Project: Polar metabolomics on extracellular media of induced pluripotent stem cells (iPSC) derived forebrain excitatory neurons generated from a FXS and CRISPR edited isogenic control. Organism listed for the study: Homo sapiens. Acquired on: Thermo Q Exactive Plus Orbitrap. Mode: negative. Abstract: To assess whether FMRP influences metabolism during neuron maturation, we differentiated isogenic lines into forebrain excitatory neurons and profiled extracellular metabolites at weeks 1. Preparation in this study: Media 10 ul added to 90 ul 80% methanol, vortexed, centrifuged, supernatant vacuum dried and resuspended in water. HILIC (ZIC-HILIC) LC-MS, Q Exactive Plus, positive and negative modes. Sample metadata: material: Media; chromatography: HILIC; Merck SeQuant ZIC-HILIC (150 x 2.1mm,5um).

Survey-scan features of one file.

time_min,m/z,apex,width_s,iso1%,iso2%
0.11,106.043,1.0e5,23,-,-
0.11,106.036,8.3e4,10,-,-
0.11,178.081,3.7e4,7,-,-
0.13,214.092,3.4e4,6,-,-
0.18,178.025,4.4e4,6,-,-
0.18,96.976,3.3e4,10,-,-
0.21,174.049,3.9e4,10,-,-
0.23,191.118,4.4e4,10,-,-
0.25,220.084,7.3e4,3,-,-
0.25,112.003,5.9e4,7,-,-
0.25,144.044,5.7e4,6,-,-
0.25,83.032,5.6e4,10,-,-
0.25,107.031,4.6e4,10,-,-
0.25,192.041,4.3e4,9,-,-
0.33,90.970,3.7e4,16,-,-
0.35,192.088,6.5e4,32,-,-
0.35,188.046,4.5e4,7,-,-
0.35,164.890,3.7e4,6,-,-
0.38,134.059,4.3e4,6,-,-
0.40,194.056,5.3e4,17,-,-
0.40,148.014,4.7e4,19,-,-
0.42,122.966,5.7e4,20,-,-
0.42,211.081,4.9e4,13,-,-
0.45,130.929,5.4e4,17,-,-
0.47,123.038,5.2e4,16,-,-
0.47,125.054,4.7e4,15,-,-
0.47,186.067,4.6e4,16,-,-
0.47,195.052,4.5e4,12,-,-
0.47,91.012,4.5e4,17,-,-
0.47,208.062,4.5e4,9,-,-
0.47,93.019,4.4e4,20,-,-
0.47,108.027,3.8e4,7,-,-
0.50,117.020,2.2e5,16,-,-
0.50,164.057,7.7e4,20,-,-
0.50,145.059,6.3e4,48,-,-
0.50,171.030,6.2e4,13,-,-
0.50,174.030,5.9e4,13,-,-
0.50,188.046,5.3e4,10,-,-
0.50,168.077,5.2e4,49,-,-
0.50,175.098,4.7e4,19,-,-
0.50,185.070,4.2e4,7,-,-
0.50,228.100,4.0e4,4,-,-
0.50,147.038,3.9e4,7,-,-
0.50,181.072,3.7e4,12,-,-
0.50,85.003,3.5e4,7,-,-
0.52,107.038,1.7e5,6,-,-
0.52,125.071,6.9e4,63,-,-
0.52,191.118,3.8e4,9,-,-
0.55,83.032,5.9e4,32,-,-
0.55,122.966,5.2e4,19,-,-
0.55,151.014,5.0e4,13,-,-
0.55,209.067,3.7e4,6,-,-
0.57,133.991,4.1e4,7,-,-
0.59,173.065,4.4e4,28,-,-
0.59,135.044,3.3e4,10,-,-
0.62,167.107,3.4e4,6,-,-
0.64,107.037,1.7e5,4,-,-
0.64,198.041,4.4e4,20,-,-
0.67,151.039,3.9e4,7,-,-
0.69,106.036,9.9e4,10,-,-
0.69,120.032,5.8e4,42,-,-
0.69,175.025,5.5e4,12,-,-
0.69,192.041,4.9e4,26,-,-
0.69,112.984,4.3e4,13,-,-
0.69,147.075,4.2e4,6,-,-
0.69,71.012,3.7e4,15,-,-
0.69,185.154,3.6e4,10,-,-
0.69,125.054,3.6e4,10,-,-
0.69,235.083,3.3e4,9,-,-
0.69,229.121,3.2e4,6,-,-
0.71,117.020,2.8e5,13,-,-
0.71,121.029,2.3e5,67,-,-
0.71,93.027,7.8e4,41,-,-
0.71,109.051,7.6e4,9,-,-
0.71,85.039,7.2e4,42,-,-
0.71,126.055,5.5e4,16,-,-
0.71,167.045,4.9e4,10,-,-
0.71,164.057,4.9e4,6,-,-
0.71,208.062,4.7e4,16,-,-
0.71,209.068,4.6e4,6,-,-
0.71,175.098,4.6e4,9,-,-
0.71,231.052,3.4e4,4,-,-
0.76,180.041,8.8e4,86,-,-
0.76,217.084,8.3e4,38,-,-
0.76,176.093,7.4e4,10,-,-
0.76,129.045,6.5e4,20,-,-
0.76,142.050,6.4e4,65,-,-
0.76,163.070,5.8e4,58,-,-
0.76,199.098,5.7e4,67,-,-
0.76,194.057,5.6e4,13,-,-
0.76,145.015,5.5e4,9,-,-
0.76,127.014,4.8e4,15,-,-
0.76,103.029,4.7e4,15,-,-
0.76,190.081,4.6e4,22,-,-
0.76,205.109,4.4e4,6,-,-
0.76,178.081,4.2e4,9,-,-
0.76,148.014,4.1e4,13,-,-
0.76,90.970,4.0e4,13,-,-
0.76,151.014,3.8e4,9,-,-
0.76,243.063,3.5e4,4,-,-
0.76,258.111,3.5e4,4,-,-
0.79,139.061,6.8e4,10,-,-
0.79,164.071,6.7e4,67,-,-
0.79,110.071,5.6e4,23,-,-
0.79,99.055,5.2e4,29,-,-
0.79,191.118,4.4e4,9,-,-
0.79,143.070,3.3e4,10,-,-
0.81,254.076,4.1e4,6,-,-
0.81,133.991,3.4e4,7,-,-
0.86,139.006,5.3e4,6,-,-
0.88,141.020,5.8e4,19,-,-
0.88,175.098,5.0e4,9,-,-
0.88,134.059,4.9e4,23,-,-
0.88,192.041,4.0e4,6,-,-
0.88,228.100,3.9e4,6,-,-
0.88,188.939,3.8e4,9,-,-
0.91,127.014,6.2e4,6,-,-
0.91,179.093,5.2e4,20,-,-
0.91,190.081,5.1e4,22,-,-
0.91,95.979,4.5e4,12,-,-
0.91,137.940,4.5e4,22,-,-
0.91,126.066,4.0e4,7,-,-
0.91,185.154,4.0e4,6,-,-
0.93,115.039,6.0e4,12,-,-
0.98,117.020,2.8e5,25,-,-
0.98,139.061,8.8e4,25,-,-
0.98,121.003,8.2e4,49,-,-
0.98,109.051,7.6e4,15,-,-
0.98,149.071,7.3e4,58,-,-
0.98,194.056,5.8e4,9,-,-
0.98,208.062,5.5e4,9,-,-
0.98,144.043,5.3e4,6,-,-
0.98,120.043,5.2e4,6,-,-
0.98,153.066,5.1e4,39,-,-
0.98,125.054,4.8e4,12,-,-
0.98,228.100,4.8e4,6,-,-
0.98,181.072,4.7e4,17,-,-
0.98,71.012,4.3e4,7,-,-
0.98,103.998,4.0e4,6,-,-
0.98,249.150,3.7e4,4,-,-
0.98,202.109,3.7e4,10,-,-
0.98,229.121,3.5e4,4,-,-
1.01,187.098,1.1e5,15,-,-
1.01,178.073,8.5e4,26,-,-
1.01,186.067,7.2e4,22,-,-
1.01,175.025,5.7e4,47,-,-
1.01,214.092,5.5e4,10,-,-
1.01,145.059,5.1e4,7,-,-
1.01,198.041,4.7e4,31,-,-
1.01,207.052,4.7e4,12,-,-
1.01,151.014,4.6e4,6,-,-
1.01,147.075,4.6e4,10,-,-
1.01,173.065,4.5e4,6,-,-
1.01,211.082,4.2e4,9,-,-
1.01,221.068,3.9e4,16,-,-
1.01,309.122,3.9e4,4,-,-
1.01,165.030,3.8e4,10,-,-
1.01,77.013,3.8e4,6,-,-
1.01,235.083,3.6e4,4,-,-
1.01,229.092,3.6e4,6,-,-
1.03,135.044,5.1e4,7,-,-
1.03,174.030,4.9e4,7,-,-
1.03,192.041,4.3e4,7,-,-
1.03,126.055,3.6e4,12,-,-
1.03,99.924,3.5e4,6,-,-
1.05,139.006,5.3e4,22,-,-
1.05,112.984,4.3e4,20,-,-
1.05,162.041,4.2e4,9,-,-
1.05,90.970,3.7e4,7,-,-
1.05,103.029,3.3e4,9,-,-
1.08,130.929,4.8e4,22,-,-
1.08,166.025,4.1e4,10,-,-
1.08,85.998,3.6e4,9,-,-
1.10,107.038,1.4e5,4,-,-
1.13,136.039,4.0e4,7,-,-
1.13,214.092,3.6e4,15,-,-
1.15,136.990,7.4e4,58,-,-
1.15,152.038,5.7e4,16,-,-
1.15,122.966,5.7e4,60,-,-
1.15,119.975,4.7e4,9,-,-
1.15,145.059,4.6e4,7,-,-
1.17,179.093,4.4e4,9,-,-
1.17,194.056,3.8e4,10,-,-
1.17,167.045,3.6e4,9,-,-
1.17,234.063,3.4e4,4,-,-
1.17,174.049,3.3e4,9,-,-
1.20,76.987,8.7e4,32,-,-
1.20,192.088,5.0e4,10,-,-
1.20,174.086,5.0e4,61,-,-
1.20,125.054,4.4e4,7,-,-
1.20,85.998,3.8e4,10,-,-
1.20,211.082,3.3e4,9,-,-
1.22,137.939,5.0e4,7,-,-
1.22,207.052,3.2e4,6,-,-
1.25,117.020,2.4e5,7,-,-
1.30,151.039,4.5e4,19,-,-
1.30,95.979,4.5e4,12,-,-
1.30,182.056,4.1e4,7,-,-
1.30,135.044,3.9e4,15,-,-
1.30,163.025,3.8e4,12,-,-
1.32,143.070,4.1e4,13,-,-
1.34,171.102,6.0e4,61,-,-
1.34,99.055,5.5e4,36,-,-
1.34,188.046,4.2e4,6,-,-
1.34,103.998,4.1e4,9,-,-
1.37,80.010,3.3e4,13,-,-
1.39,142.050,8.2e4,48,-,-
1.39,211.097,5.7e4,71,-,-
1.39,144.044,4.8e4,15,-,-
1.39,130.050,3.4e4,9,-,-
1.44,117.020,3.0e5,9,-,-
1.44,121.029,1.8e5,12,-,-
1.44,121.003,6.4e4,44,-,-
1.44,134.059,5.5e4,9,-,-
1.44,103.029,5.3e4,20,-,-
1.44,221.068,5.2e4,6,-,-
1.44,165.018,5.1e4,13,-,-
1.44,126.055,4.9e4,15,-,-
1.44,163.014,4.3e4,9,-,-
1.44,112.014,4.2e4,15,-,-
1.44,188.065,4.0e4,23,-,-
1.47,240.100,9.7e4,8,-,-
1.47,155.045,7.0e4,26,-,-
1.47,120.032,7.0e4,16,-,-
1.47,179.093,6.1e4,12,-,-
1.47,194.056,5.9e4,15,-,-
1.47,109.051,5.7e4,15,-,-
1.47,112.003,5.5e4,36,-,-
1.47,207.052,5.3e4,7,-,-
1.47,174.049,4.9e4,6,-,-
1.47,167.045,4.7e4,15,-,-
1.47,256.121,4.5e4,13,-,-
1.47,112.998,4.4e4,6,-,-
1.47,219.052,4.1e4,6,-,-
1.47,235.083,3.7e4,6,-,-
1.49,112.984,4.0e4,6,-,-
1.51,166.017,7.1e4,31,-,-
1.51,226.092,6.7e4,9,-,-
1.51,139.006,4.9e4,19,-,-
1.51,228.052,4.1e4,10,-,-
1.54,181.051,8.2e4,23,-,-
1.54,216.052,6.6e4,44,-,-
1.54,214.092,5.8e4,9,-,-
1.54,127.014,5.5e4,31,-,-
1.54,205.109,4.1e4,13,-,-
1.54,185.070,4.0e4,9,-,-
1.56,117.020,3.0e5,12,-,-
1.56,195.067,1.0e5,10,-,-
1.56,190.062,1.0e5,25,-,-
1.56,178.073,8.5e4,35,-,-
1.56,124.014,8.4e4,32,-,-
1.56,164.057,7.8e4,19,-,-
1.56,131.060,7.4e4,78,-,-
1.56,110.071,7.2e4,29,-,-
1.56,192.077,7.2e4,97,-,-
1.56,192.088,7.0e4,22,-,-
1.56,176.093,6.7e4,9,-,-
1.56,171.030,6.7e4,10,-,-
1.56,186.041,6.6e4,23,-,-
1.56,152.082,6.6e4,54,-,-
1.56,201.041,6.3e4,76,-,-
1.56,217.084,6.2e4,10,-,-
1.56,175.098,6.1e4,16,-,-
1.56,208.062,6.1e4,23,-,-
1.56,182.056,5.8e4,13,-,-
1.56,190.081,5.7e4,15,-,-
1.56,163.050,5.5e4,38,-,-
1.56,168.077,5.5e4,23,-,-
1.56,204.052,5.3e4,9,-,-
1.56,93.019,5.2e4,33,-,-
1.56,124.039,5.1e4,31,-,-
1.56,178.081,5.0e4,12,-,-
1.56,108.027,5.0e4,16,-,-
1.56,213.097,4.9e4,7,-,-
1.56,192.041,4.9e4,13,-,-
1.56,77.013,4.5e4,41,-,-
1.56,165.066,4.0e4,7,-,-
1.56,160.014,3.9e4,25,-,-
1.56,233.104,3.8e4,4,-,-
1.56,262.085,3.7e4,6,-,-
1.56,310.142,3.6e4,4,-,-
1.56,262.095,3.3e4,4,-,-
1.59,100.984,8.6e4,60,-,-
1.59,207.088,8.5e4,39,-,-
1.59,187.098,8.1e4,25,-,-
1.59,188.082,7.6e4,32,-,-
1.59,174.030,7.6e4,29,-,-
1.59,141.020,6.3e4,23,-,-
1.59,125.071,6.0e4,49,-,-
1.59,137.940,5.7e4,39,-,-
1.59,151.014,5.3e4,35,-,-
1.59,160.087,5.3e4,29,-,-
1.59,126.055,4.2e4,17,-,-
1.59,188.046,4.0e4,9,-,-
1.61,107.038,1.5e5,4,-,-
1.61,145.059,5.4e4,23,-,-
1.61,164.890,3.8e4,6,-,-
1.64,163.025,3.3e4,6,-,-
1.66,172.957,6.8e4,105,-,-
1.66,112.984,4.9e4,20,-,-
1.66,85.998,4.4e4,26,-,-
1.68,94.037,4.8e4,25,-,-
1.68,158.081,3.8e4,9,-,-
1.71,157.086,4.1e4,16,-,-
1.73,199.098,5.4e4,17,-,-
1.73,220.101,3.9e4,9,-,-
1.76,121.028,2.0e5,20,-,-
1.76,152.038,4.5e4,13,-,-
1.76,215.105,4.2e4,20,-,-
1.76,165.018,4.0e4,10,-,-
1.78,164.057,6.4e4,16,-,-
1.78,217.084,5.2e4,16,-,-
1.81,151.014,4.6e4,12,-,-
1.83,136.998,6.9e4,73,-,-
1.83,83.032,5.4e4,16,-,-
1.83,192.041,4.2e4,7,-,-
1.83,113.023,4.1e4,13,-,-
1.83,205.109,3.9e4,9,-,-
1.83,191.118,3.4e4,6,-,-
1.85,115.039,5.9e4,60,-,-
1.85,163.025,5.5e4,12,-,-
1.85,130.929,5.2e4,22,-,-
1.85,214.092,4.9e4,7,-,-
1.85,103.998,4.3e4,16,-,-
1.85,243.088,4.1e4,26,-,-
1.85,156.040,3.8e4,6,-,-
1.88,309.174,1.8e5,10,13,-
1.88,353.201,4.7e4,12,19,-
1.88,175.025,3.7e4,13,-,-
1.88,305.141,3.8e4,8,-,-
1.90,117.020,2.5e5,22,-,-
1.90,350.126,1.0e5,7,-,-
1.90,223.028,5.8e4,10,-,-
1.90,147.075,4.6e4,7,-,-
1.90,109.051,4.5e4,12,-,-
1.90,206.068,4.2e4,7,-,-
1.90,174.086,3.8e4,20,-,-
1.90,92.974,3.7e4,7,-,-
1.93,186.041,5.8e4,16,-,-
1.93,79.956,5.4e4,10,-,-
1.93,279.164,4.3e4,10,-,-
1.93,99.925,4.0e4,12,-,-
1.93,279.127,3.7e4,10,-,-
1.95,275.169,8.0e4,9,-,-
1.95,279.233,5.6e4,9,-,-
1.95,148.070,4.9e4,9,-,-
1.95,167.045,3.6e4,7,-,-
1.96,252.091,6.8e4,7,11,-
1.96,447.135,4.4e4,9,24,-
1.96,640.401,3.5e4,6,-,-
1.98,252.073,2.6e5,7,-,-
1.98,253.217,1.1e5,9,22,-
1.98,269.212,8.4e4,9,30,-
1.98,321.074,5.5e4,3,-,-
1.98,233.154,4.2e4,6,-,-
1.98,129.045,3.7e4,10,-,-
1.98,241.217,1.1e5,9,11,-
1.98,239.201,4.7e4,7,-,-
1.98,530.104,4.0e4,3,-,-
2.00,134.894,1.3e5,9,-,-
2.00,213.186,1.2e5,10,-,-
2.00,295.228,7.7e4,7,-,-
2.00,353.049,7.4e4,6,-,-
2.00,190.081,4.7e4,12,-,-
2.00,254.069,4.6e4,4,-,-
2.00,268.068,1.5e5,7,-,-
2.00,241.072,1.5e5,6,-,-
2.00,611.349,8.2e4,3,-,-
2.02,269.139,2.1e5,10,-,-
2.02,269.131,1.5e5,9,-,-
2.02,228.205,6.9e4,5,-,-
2.02,207.139,6.3e4,7,-,-
2.02,249.153,3.4e4,5,-,-
2.05,367.065,1.6e5,7,-,-
2.07,468.006,2.0e5,4,-,-
2.09,117.284,2.7e5,10,-,-
2.09,263.033,1.5e5,11,-,-
2.12,484.124,3.3e5,7,-,-
2.12,230.104,3.2e5,4,-,-
2.12,205.092,2.9e5,44,-,-
2.12,142.040,2.4e5,6,-,-
2.12,253.145,2.3e5,6,-,-
2.12,191.093,2.1e5,6,-,-
2.12,679.219,2.3e5,5,-,-
2.14,97.161,2.3e5,8,-,-
2.16,224.094,1.2e5,7,-,-
2.17,281.249,1.7e5,2,-,-
2.19,165.040,1.9e5,11,-,-
2.19,257.116,1.6e5,3,-,-
2.19,281.044,8.7e4,7,-,-
2.19,490.111,1.8e5,14,-,-
2.21,454.115,3.2e5,7,-,-
2.21,221.082,2.6e5,6,-,-
2.21,155.107,1.1e5,4,-,-
2.22,673.226,1.0e5,12,-,-
2.22,553.115,7.3e4,6,-,-
2.23,248.080,7.1e4,17,-,-
2.23,265.121,4.5e4,44,-,-
2.24,279.028,6.6e4,13,-,-
2.26,145.111,8.1e4,6,-,-
